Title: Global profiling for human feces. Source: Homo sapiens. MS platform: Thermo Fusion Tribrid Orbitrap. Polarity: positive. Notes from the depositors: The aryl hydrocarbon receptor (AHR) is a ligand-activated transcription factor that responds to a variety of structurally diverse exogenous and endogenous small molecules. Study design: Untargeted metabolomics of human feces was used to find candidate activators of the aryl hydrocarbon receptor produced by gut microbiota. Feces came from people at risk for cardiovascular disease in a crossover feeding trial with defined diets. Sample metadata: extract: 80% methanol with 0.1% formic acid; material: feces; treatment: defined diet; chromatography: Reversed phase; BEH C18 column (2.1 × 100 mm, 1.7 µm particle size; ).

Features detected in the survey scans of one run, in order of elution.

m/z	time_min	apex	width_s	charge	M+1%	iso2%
238.1076	4.02	4.9e5	8	-	-	-
233.1286	4.02	4.1e5	7	-	-	-
197.1286	4.02	3.9e5	17	-	-	-
111.0807	4.02	3.5e5	16	-	-	-
184.1123	4.02	2.5e5	6	-	-	-
315.1916	4.02	1.2e5	5	-	-	-
336.1555	4.02	1.1e5	7	-	-	-
216.1232	4.04	5.8e5	10	-	-	-
223.1079	4.04	5.3e5	7	-	-	-
300.1556	4.04	3.3e5	6	-	-	-
310.1473	4.04	3.1e5	5	-	-	-
327.1076	4.04	2.8e5	6	-	-	-
339.1915	4.04	2.4e5	23	-	-	-
329.1496	4.04	2.2e5	7	-	-	-
379.1867	4.04	1.8e5	10	-	-	-
308.1130	4.04	1.2e5	36	-	-	-
159.1130	4.04	9.2e4	24	-	-	-
182.0813	4.06	1.4e6	6	1	11	-
211.1079	4.06	8.7e5	7	-	-	-
164.0708	4.06	5.6e5	8	-	-	-
89.0600	4.06	2.7e5	13	-	-	-
313.1761	4.06	1.2e5	10	-	-	-
235.0602	4.06	1.0e5	10	-	-	-
202.1440	4.06	9.7e4	10	-	-	-
316.1393	4.06	9.2e4	7	-	-	-
313.1871	4.08	5.3e5	6	-	-	-
267.1340	4.08	4.0e5	6	-	-	-
323.1966	4.08	2.0e5	6	-	-	-
207.1381	4.08	1.3e5	6	-	-	-
229.0708	4.08	1.1e5	11	-	-	-
227.1027	4.08	9.4e4	6	-	-	-
134.0814	4.08	9.3e4	20	-	-	-
172.0970	4.10	1.0e6	9	-	-	-
174.1490	4.10	5.2e5	6	-	-	-
98.0967	4.10	3.1e5	27	-	-	-
215.0816	4.10	2.6e5	8	-	-	-
285.1810	4.10	2.6e5	6	-	-	-
256.1544	4.10	2.2e5	6	-	-	-
429.1770	4.10	1.9e5	7	-	-	-
355.1865	4.10	1.8e5	18	-	-	-
167.0929	4.10	1.3e5	184	-	-	-
181.1337	4.10	1.2e5	47	-	-	-
298.1763	4.10	1.1e5	6	-	-	-
127.0949	4.10	1.1e5	24	-	-	-
238.1439	4.10	9.9e4	10	-	-	-
262.6633	4.10	9.6e4	6	-	-	-
156.1384	4.10	9.2e4	8	-	-	-
190.0500	4.12	1.1e6	7	1	11	-
295.1653	4.12	1.0e6	7	1	16	-
105.0702	4.12	4.0e5	27	-	-	-
313.1395	4.12	4.0e5	7	-	-	-
310.1399	4.12	2.7e5	5	-	-	-
230.0425	4.12	1.6e5	5	-	-	-
169.0762	4.12	1.5e5	8	-	-	-
283.1154	4.12	1.2e5	10	-	-	-
227.1391	4.12	1.1e5	37	-	-	-
260.0918	4.12	1.0e5	10	-	-	-
315.1340	4.12	9.7e4	15	-	-	-
385.1760	4.14	1.6e6	8	1	24	-
311.1966	4.14	6.8e5	6	-	-	-
268.1658	4.14	3.6e5	6	-	-	-
199.0966	4.14	2.0e5	68	-	-	-
178.2802	4.14	1.7e5	25	-	-	-
238.0712	4.14	1.6e5	6	-	-	-
155.1068	4.14	1.6e5	13	-	-	-
261.0871	4.14	1.3e5	10	-	-	-
495.2564	4.14	1.3e5	5	-	-	-
267.1705	4.14	1.1e5	24	-	-	-
212.1395	4.16	3.0e5	6	-	-	-
351.1916	4.16	1.2e5	21	-	-	-
143.0705	4.18	9.0e5	10	-	-	-
256.0267	4.18	4.0e5	5	-	-	-
253.1548	4.18	2.8e5	8	-	-	-
260.1494	4.18	1.8e5	10	-	-	-
300.1231	4.18	1.2e5	11	-	-	-
235.1078	4.18	1.1e5	8	-	-	-
145.0762	4.18	9.4e4	25	-	-	-
243.1228	4.21	8.4e5	11	-	-	-
221.1649	4.21	7.9e5	6	-	-	-
327.1915	4.21	7.2e5	6	-	-	-
145.0861	4.21	6.8e5	9	-	-	-
255.1591	4.21	6.6e5	5	-	-	-
225.1122	4.21	4.5e5	11	-	-	-
241.6580	4.21	4.2e5	8	-	-	-
207.1017	4.21	4.2e5	11	-	-	-
183.1017	4.21	2.8e5	12	-	-	-
303.1339	4.21	2.7e5	21	-	-	-
345.0970	4.21	2.3e5	11	-	-	-
482.3089	4.21	2.0e5	5	-	-	-
133.0650	4.21	1.9e5	22	-	-	-
145.1054	4.21	1.6e5	46	-	-	-
316.2232	4.21	1.2e5	9	-	-	-
125.0235	4.21	1.0e5	34	-	-	-
171.1017	4.21	1.0e5	8	-	-	-
281.1022	4.21	9.8e4	50	-	-	-
269.1133	4.21	9.6e4	10	-	-	-
359.2291	4.21	9.4e4	10	-	-	-
287.1967	4.21	9.3e4	5	-	-	-
335.1601	4.23	2.2e6	6	1	17	-
331.2228	4.23	9.3e5	6	1	17	-
277.1184	4.23	6.1e5	5	-	-	-
327.1010	4.23	5.8e5	5	-	-	-
255.1703	4.23	4.1e5	6	-	-	-
247.1078	4.23	3.9e5	8	-	-	-
262.1187	4.23	2.6e5	6	-	-	-
225.1234	4.25	8.2e5	6	-	-	-
149.0235	4.25	6.3e5	14	-	-	-
229.0642	4.25	4.3e5	5	-	-	-
367.1965	4.25	3.3e5	6	-	-	-
321.1809	4.25	2.8e5	6	-	-	-
266.1625	4.25	2.4e5	5	-	-	-
246.1701	4.25	2.0e5	15	-	-	-
317.1708	4.25	1.5e5	11	-	-	-
266.1864	4.25	1.4e5	34	-	-	-
279.1704	4.25	1.2e5	6	-	-	-
277.1548	4.25	1.2e5	32	-	-	-
223.0966	4.25	1.2e5	148	-	-	-
227.1278	4.25	1.1e5	5	-	-	-
156.1058	4.25	9.2e4	7	-	-	-
307.0814	4.27	9.2e5	5	-	-	-
319.1654	4.27	7.3e5	6	-	-	-
295.1290	4.27	7.1e5	6	-	-	-
352.1391	4.27	4.0e5	6	-	-	-
309.1570	4.27	3.1e5	6	-	-	-
336.1555	4.27	3.1e5	7	-	-	-
323.1603	4.27	2.4e5	18	-	-	-
347.1238	4.27	2.1e5	7	-	-	-
398.1922	4.27	1.8e5	5	-	-	-
276.1807	4.27	1.6e5	5	-	-	-
291.1704	4.27	1.6e5	42	-	-	-
297.1446	4.27	1.4e5	37	-	-	-
322.1763	4.27	1.3e5	5	-	-	-
250.1439	4.27	1.0e5	12	-	-	-
367.1865	4.27	9.4e4	28	-	-	-
211.1693	4.29	2.5e5	6	-	-	-
264.1344	4.29	1.0e5	17	-	-	-
297.1810	4.31	9.2e5	9	-	-	-
271.1653	4.31	2.6e5	9	-	-	-
227.0816	4.31	2.3e5	6	-	-	-
343.0812	4.31	2.0e5	7	-	-	-
248.0918	4.31	1.5e5	6	-	-	-
123.0919	4.31	1.5e5	13	-	-	-
303.1915	4.31	1.4e5	28	-	-	-
222.0762	4.33	1.0e6	6	-	-	-
334.1286	4.33	1.8e5	6	-	-	-
243.1704	4.33	1.6e5	7	-	-	-
333.2021	4.33	1.5e5	6	-	-	-
357.2022	4.33	1.4e5	8	-	-	-
166.0500	4.33	1.0e5	7	-	-	-
239.1027	4.35	1.4e6	6	-	-	-
286.1439	4.35	6.7e5	7	-	-	-
265.1548	4.35	5.9e5	7	-	-	-
292.1292	4.35	2.6e5	8	-	-	-
288.1919	4.35	1.8e5	9	-	-	-
351.1551	4.35	1.6e5	9	-	-	-
229.6706	4.35	1.3e5	9	-	-	-
170.0966	4.35	1.2e5	13	-	-	-
233.1285	4.35	1.0e5	12	-	-	-
188.0707	4.36	1.0e6	8	-	-	-
295.1654	4.36	4.6e5	7	-	-	-
130.0653	4.36	4.5e5	8	-	-	-
168.0809	4.36	3.8e5	5	-	-	-
143.0731	4.36	3.6e5	6	-	-	-
154.0653	4.36	1.7e5	5	-	-	-
159.1130	4.36	1.0e5	33	-	-	-
217.0973	4.39	1.1e6	7	1	8	-
144.0810	4.39	8.1e5	7	-	-	-
188.1071	4.39	5.8e5	7	-	-	-
257.1860	4.39	5.1e5	13	-	-	-
310.1650	4.39	2.6e5	6	-	-	-
359.2290	4.39	2.1e5	6	-	-	-
178.2801	4.39	1.4e5	31	-	-	-
183.0918	4.39	1.3e5	10	-	-	-
253.0708	4.39	1.2e5	36	-	-	-
225.0871	4.39	1.0e5	7	-	-	-
301.1184	4.39	9.8e4	7	-	-	-
351.1916	4.39	9.7e4	6	-	-	-
289.2067	4.41	4.9e5	6	2	31	-
438.1986	4.41	4.5e5	11	-	-	-
268.1181	4.41	4.3e5	9	-	-	-
239.1490	4.41	4.2e5	7	-	-	-
241.1548	4.41	2.9e5	6	-	-	-
284.1705	4.41	2.9e5	5	-	-	-
267.1439	4.41	2.5e5	5	-	-	-
261.1234	4.41	1.5e5	17	-	-	-
289.1259	4.41	1.5e5	5	-	-	-
175.1483	4.41	1.3e5	17	-	-	-
319.1289	4.41	1.2e5	33	-	-	-
251.0915	4.41	1.1e5	64	-	-	-
405.1659	4.41	9.9e4	6	-	-	-
167.0817	4.42	4.3e5	9	-	-	-
326.1711	4.42	2.9e5	6	-	-	-
355.1655	4.42	2.2e5	5	-	-	-
337.1759	4.42	1.8e5	11	-	-	-
313.1183	4.42	1.7e5	9	-	-	-
121.0763	4.42	1.4e5	5	-	-	-
144.1021	4.44	2.2e6	52	-	-	-
188.1282	4.44	8.3e5	6	-	-	-
198.1126	4.44	5.0e5	13	-	-	-
280.1180	4.44	4.6e5	6	-	-	-
